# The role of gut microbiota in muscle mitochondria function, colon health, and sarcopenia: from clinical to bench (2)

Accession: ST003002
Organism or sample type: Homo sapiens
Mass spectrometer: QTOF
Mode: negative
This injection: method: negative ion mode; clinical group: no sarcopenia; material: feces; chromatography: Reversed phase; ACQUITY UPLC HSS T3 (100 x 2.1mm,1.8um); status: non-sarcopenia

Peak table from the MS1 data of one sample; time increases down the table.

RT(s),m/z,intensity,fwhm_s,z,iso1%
387,768.862,2.8e2,4,-,-
388,397.166,8.5e2,7,-,-
388,320.153,8.1e2,4,-,-
388,409.172,8.1e2,6,-,-
388,158.847,2.8e2,10,-,-
389,632.041,1.2e3,3,1,28
389,427.211,8.4e2,3,-,-
389,673.357,5.5e2,2,-,-
389,943.409,7.3e2,2,-,-
389,589.136,5.4e2,2,-,-
389,636.037,5.3e2,2,-,-
389,520.908,3.2e2,14,-,-
390,293.212,3.9e2,5,-,-
391,101.002,3.1e2,8,-,-
392,257.175,2.7e2,9,-,-
392,470.229,4.3e2,4,-,-
393,119.037,3.3e2,9,-,-
393,634.888,2.7e2,8,-,-
393,241.793,2.5e2,2,-,-
393,127.113,2.3e2,4,-,-
394,299.165,1.3e3,3,-,-
394,362.160,7.9e2,3,-,-
394,335.142,4.4e2,3,-,-
394,220.846,4.1e2,28,-,-
394,258.819,3.2e2,7,-,-
395,222.831,3.9e2,11,-,-
395,256.822,3.8e2,7,-,-
395,418.212,4.1e2,2,-,-
395,509.192,3.8e2,2,-,-
396,417.321,1.0e3,73,-,-
396,536.212,6.9e2,3,-,-
396,182.930,3.4e2,3,-,-
396,795.451,3.6e2,2,-,-
396,327.217,3.0e2,3,-,-
397,202.153,7.7e2,24,-,-
397,395.243,5.5e2,3,-,-
397,270.974,3.9e2,6,-,-
398,397.204,7.6e2,6,-,-
398,193.815,4.8e2,35,-,-
398,224.826,3.5e2,14,-,-
398,254.622,3.1e2,4,-,-
398,110.984,3.4e2,7,-,-
398,510.251,3.0e2,3,-,-
399,567.197,8.6e2,2,-,-
399,616.199,6.2e2,2,-,-
399,176.837,5.6e2,71,-,-
399,645.215,5.3e2,2,-,-
399,692.062,5.0e2,2,-,-
399,629.190,4.3e2,2,-,-
399,589.182,3.8e2,2,-,-
399,485.219,7.2e2,5,-,-
399,405.264,5.8e2,4,-,-
401,497.348,5.9e2,3,-,-
401,473.302,3.9e2,2,-,-
401,197.929,3.4e2,3,-,-
402,407.279,3.0e2,2,-,-
402,277.144,2.8e2,2,-,-
403,564.206,7.3e2,4,-,-
403,243.159,4.1e2,2,-,-
403,256.822,3.4e2,6,-,-
403,143.991,3.3e2,6,-,-
403,467.209,2.7e2,2,-,-
403,283.152,2.8e2,7,-,-
405,295.228,3.9e2,3,-,-
405,476.126,3.6e2,4,-,-
406,199.902,4.2e2,39,-,-
406,258.819,3.6e2,11,-,-
407,211.946,1.2e3,27,-,-
407,82.954,5.7e2,214,-,-
407,197.930,3.2e2,6,-,-
408,189.861,3.2e2,9,-,-
408,206.975,2.7e2,3,-,-
408,587.209,4.8e2,2,-,-
408,265.181,4.1e2,2,-,-
409,768.860,2.6e2,3,-,-
410,421.129,5.1e2,5,-,-
410,527.142,4.1e2,2,-,-
410,257.176,3.1e2,11,-,-
410,393.228,3.2e2,5,-,-
410,364.938,2.8e2,12,-,-
411,217.850,3.2e2,3,-,-
411,155.865,3.0e2,4,-,-
411,511.271,3.0e2,3,-,-
411,377.193,3.6e2,3,-,-
411,256.821,3.2e2,4,-,-
412,329.232,6.2e2,3,-,-
412,141.128,2.9e2,4,-,-
412,315.126,2.6e2,4,-,-
412,269.175,2.5e2,3,-,-
413,227.128,5.0e2,3,-,-
413,193.815,3.7e2,14,-,-
413,391.284,9.2e2,5,-,-
413,503.266,5.1e2,2,-,-
413,467.235,3.5e2,2,-,-
413,191.858,3.2e2,12,-,-
413,565.270,3.0e2,2,-,-
413,505.248,2.8e2,2,-,-
414,492.256,1.1e3,3,-,-
414,465.237,9.6e2,3,-,-
414,568.119,7.9e2,2,-,-
414,489.282,7.9e2,4,-,-
414,570.116,6.9e2,2,-,-
414,405.262,6.0e2,3,-,-
414,527.228,5.8e2,3,-,-
414,393.277,5.3e2,88,-,-
414,115.921,2.7e2,4,-,-
414,369.173,4.6e2,2,-,-
415,335.185,1.1e3,3,-,-
415,357.173,7.2e2,11,-,-
415,614.352,5.7e2,3,-,-
416,256.822,3.2e2,3,-,-
416,499.916,2.9e2,3,-,-
416,407.172,4.0e2,2,-,-
416,363.221,3.9e2,2,-,-
416,187.133,3.6e2,3,-,-
416,768.861,2.6e2,2,-,-
416,418.323,2.5e2,3,-,-
417,377.199,3.1e2,3,-,-
417,511.301,3.1e2,2,-,-
418,210.950,1.1e3,13,-,-
418,297.150,8.2e2,3,-,-
418,360.144,4.8e2,2,-,-
418,475.232,1.3e3,3,-,-
418,143.991,3.3e2,8,-,-
418,260.946,3.3e2,5,-,-
419,203.832,4.2e2,6,-,-
419,538.226,3.0e2,2,-,-
419,240.924,2.8e2,4,-,-
419,182.930,3.4e2,13,-,-
419,224.826,3.0e2,17,-,-
420,143.108,1.4e3,4,-,-
421,218.007,2.9e2,9,-,-
421,299.141,5.6e2,2,-,-
421,263.165,4.9e2,2,-,-
421,323.186,4.1e2,2,-,-
422,405.263,5.4e2,3,-,-
422,222.830,4.1e2,39,-,-
422,410.229,3.6e2,4,-,-
422,197.930,3.2e2,6,-,-
422,239.164,6.5e2,3,-,-
422,279.158,4.7e2,2,-,-
423,155.144,7.6e2,38,-,-
423,360.192,6.4e2,7,-,-
423,110.984,4.3e2,33,-,-
423,220.846,3.0e2,6,-,-
423,157.089,2.9e2,4,-,-
423,255.065,8.0e2,3,-,-
423,535.307,3.2e2,6,-,-
424,361.197,4.7e2,4,-,-
424,203.832,3.2e2,9,-,-
424,473.286,2.3e2,2,-,-
425,498.288,9.5e2,4,1,32
425,793.436,9.1e2,3,-,-
426,591.317,5.9e2,9,-,-
426,768.862,3.0e2,7,-,-
427,243.791,3.6e2,22,-,-
427,169.160,3.5e2,2,-,-
428,793.455,3.7e2,3,-,-
428,377.199,3.5e2,5,-,-
428,327.217,3.5e2,2,-,-
428,656.327,9.5e2,4,1,40
428,617.330,7.7e2,3,-,-
428,829.433,5.1e2,3,-,-
428,693.314,4.6e2,3,-,-
428,680.324,4.3e2,2,-,-
428,695.274,3.3e2,2,-,-
428,119.037,2.7e2,4,-,-
429,856.454,1.0e3,3,1,46
429,691.306,4.9e2,2,-,-
429,673.306,4.6e2,3,-,-
429,135.895,3.6e2,11,-,-
429,625.322,3.3e2,2,-,-
429,189.861,2.7e2,5,-,-
429,153.868,1.3e3,7,-,-
429,155.865,1.1e3,6,-,-
429,448.305,7.6e2,3,-,-
429,313.238,5.4e2,12,-,-
429,629.309,4.7e2,3,-,-
430,375.183,3.5e2,4,-,-
430,356.170,5.0e2,3,-,-
430,407.173,4.6e2,14,-,-
431,221.154,4.2e2,2,-,-
431,236.105,3.0e2,2,-,-
432,537.323,8.0e2,5,-,-
432,364.938,3.6e2,46,-,-
432,197.962,3.4e2,7,-,-
432,525.145,1.0e3,3,-,-
432,223.134,4.8e2,2,-,-
432,770.861,2.7e2,5,-,-
433,193.815,3.8e2,24,-,-
433,214.152,3.3e2,4,-,-
434,173.013,4.6e2,70,-,-
434,391.283,4.2e2,2,-,-
434,182.930,4.0e2,33,-,-
435,449.253,7.7e2,3,-,-
435,247.893,2.9e2,3,-,-
435,399.219,3.1e2,3,-,-
435,224.826,3.1e2,6,-,-
436,297.167,3.1e2,8,-,-
437,101.002,3.8e2,13,-,-
